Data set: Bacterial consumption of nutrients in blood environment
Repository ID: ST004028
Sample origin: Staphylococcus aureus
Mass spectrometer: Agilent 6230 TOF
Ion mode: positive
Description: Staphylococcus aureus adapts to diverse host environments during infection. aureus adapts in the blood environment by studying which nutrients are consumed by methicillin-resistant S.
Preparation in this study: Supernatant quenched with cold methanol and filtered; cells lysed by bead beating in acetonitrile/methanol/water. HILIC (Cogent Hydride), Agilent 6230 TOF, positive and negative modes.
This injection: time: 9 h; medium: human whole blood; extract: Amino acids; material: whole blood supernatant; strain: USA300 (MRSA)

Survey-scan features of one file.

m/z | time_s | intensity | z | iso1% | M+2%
173.056 | 133 | 2.3e4 | - | - | -
187.042 | 133 | 2.0e4 | - | - | -
218.157 | 133 | 1.7e4 | - | - | -
377.329 | 133 | 1.4e4 | 1 | 35 | -
80.973 | 133 | 1.4e4 | - | - | -
365.171 | 133 | 1.3e4 | - | - | -
358.984 | 133 | 1.3e4 | - | - | -
399.249 | 133 | 1.3e4 | - | - | -
161.134 | 133 | 1.2e4 | - | - | -
236.008 | 133 | 1.1e4 | - | - | -
145.097 | 133 | 1.1e4 | - | - | -
174.129 | 133 | 1.0e4 | - | - | -
169.099 | 133 | 9.8e3 | - | - | -
353.990 | 133 | 9.4e3 | - | - | -
360.981 | 133 | 9.0e3 | - | - | -
470.110 | 133 | 8.7e3 | - | - | -
222.104 | 133 | 8.1e3 | - | - | -
515.417 | 133 | 7.6e3 | - | - | -
298.061 | 133 | 7.5e3 | - | - | -
204.092 | 133 | 7.1e3 | - | - | -
235.144 | 133 | 7.0e3 | - | - | -
116.069 | 134 | 3.4e4 | - | - | -
112.999 | 134 | 2.9e4 | - | - | -
153.103 | 134 | 2.6e4 | - | - | -
427.222 | 134 | 1.6e4 | 1 | 32 | -
261.055 | 134 | 1.3e4 | - | - | -
348.148 | 134 | 1.2e4 | - | - | -
342.334 | 134 | 9.4e3 | - | - | -
693.316 | 134 | 9.0e3 | - | - | -
206.141 | 134 | 8.9e3 | - | - | -
299.060 | 134 | 8.0e3 | - | - | -
280.141 | 134 | 7.5e3 | - | - | -
501.378 | 134 | 7.3e3 | - | - | -
185.095 | 135 | 2.5e4 | - | - | -
597.293 | 135 | 2.4e4 | - | - | -
599.404 | 135 | 1.9e4 | - | - | -
794.324 | 135 | 1.1e4 | - | - | -
518.263 | 135 | 9.3e3 | - | - | -
400.324 | 135 | 8.5e3 | - | - | -
533.393 | 135 | 7.7e3 | - | - | -
253.112 | 135 | 7.0e3 | - | - | -
152.072 | 135 | 6.8e3 | - | - | -
103.085 | 136 | 2.1e4 | - | - | -
393.222 | 136 | 1.4e4 | - | - | -
419.195 | 137 | 8.8e3 | - | - | -
483.276 | 137 | 7.8e3 | - | - | -
651.449 | 137 | 7.7e3 | - | - | -
235.025 | 138 | 3.1e4 | - | - | -
533.252 | 138 | 2.9e4 | - | - | -
236.121 | 138 | 1.5e4 | - | - | -
300.206 | 138 | 1.4e4 | - | - | -
474.379 | 138 | 1.3e4 | - | - | -
534.265 | 138 | 1.1e4 | - | - | -
580.318 | 138 | 8.7e3 | - | - | -
470.371 | 138 | 7.0e3 | - | - | -
482.279 | 139 | 2.5e4 | - | - | -
256.177 | 139 | 2.0e4 | - | - | -
380.136 | 139 | 1.5e4 | - | - | -
522.369 | 139 | 1.0e4 | - | - | -
311.044 | 139 | 1.0e4 | - | - | -
372.259 | 139 | 9.3e3 | - | - | -
572.280 | 139 | 8.1e3 | - | - | -
239.152 | 139 | 6.7e3 | - | - | -
380.200 | 139 | 6.6e3 | - | - | -
399.127 | 140 | 3.0e4 | - | - | -
520.386 | 140 | 1.8e4 | - | - | -
175.005 | 140 | 1.8e4 | - | - | -
490.284 | 140 | 8.9e3 | - | - | -
219.103 | 140 | 8.4e3 | - | - | -
296.135 | 140 | 7.6e3 | - | - | -
524.383 | 141 | 7.9e3 | - | - | -
522.230 | 141 | 7.5e3 | - | - | -
595.349 | 141 | 7.2e3 | - | - | -
284.047 | 142 | 1.2e4 | - | - | -
393.157 | 142 | 1.0e4 | - | - | -
553.302 | 143 | 1.9e4 | 1 | 32 | -
507.038 | 143 | 1.2e4 | - | - | -
534.077 | 143 | 8.5e3 | - | - | -
144.120 | 143 | 8.1e3 | - | - | -
323.062 | 144 | 1.7e4 | - | - | -
257.115 | 144 | 1.7e4 | - | - | -
637.115 | 144 | 8.6e3 | - | - | -
381.205 | 144 | 7.5e3 | - | - | -
225.100 | 145 | 9.8e3 | - | - | -
163.979 | 145 | 9.4e3 | - | - | -
376.055 | 146 | 2.2e4 | - | - | -
523.051 | 146 | 1.5e4 | - | - | -
501.070 | 146 | 1.1e4 | - | - | -
416.049 | 146 | 1.1e4 | - | - | -
773.081 | 146 | 1.1e4 | - | - | -
474.031 | 146 | 9.4e3 | - | - | -
273.022 | 146 | 9.0e3 | - | - | -
208.078 | 146 | 7.9e3 | - | - | -
245.118 | 146 | 7.2e3 | - | - | -
626.083 | 146 | 7.0e3 | - | - | -
265.030 | 146 | 6.8e3 | - | - | -
130.090 | 147 | 2.4e4 | - | - | -
177.148 | 147 | 1.6e4 | - | - | -
398.037 | 147 | 1.1e4 | - | - | -
253.037 | 147 | 1.1e4 | - | - | -
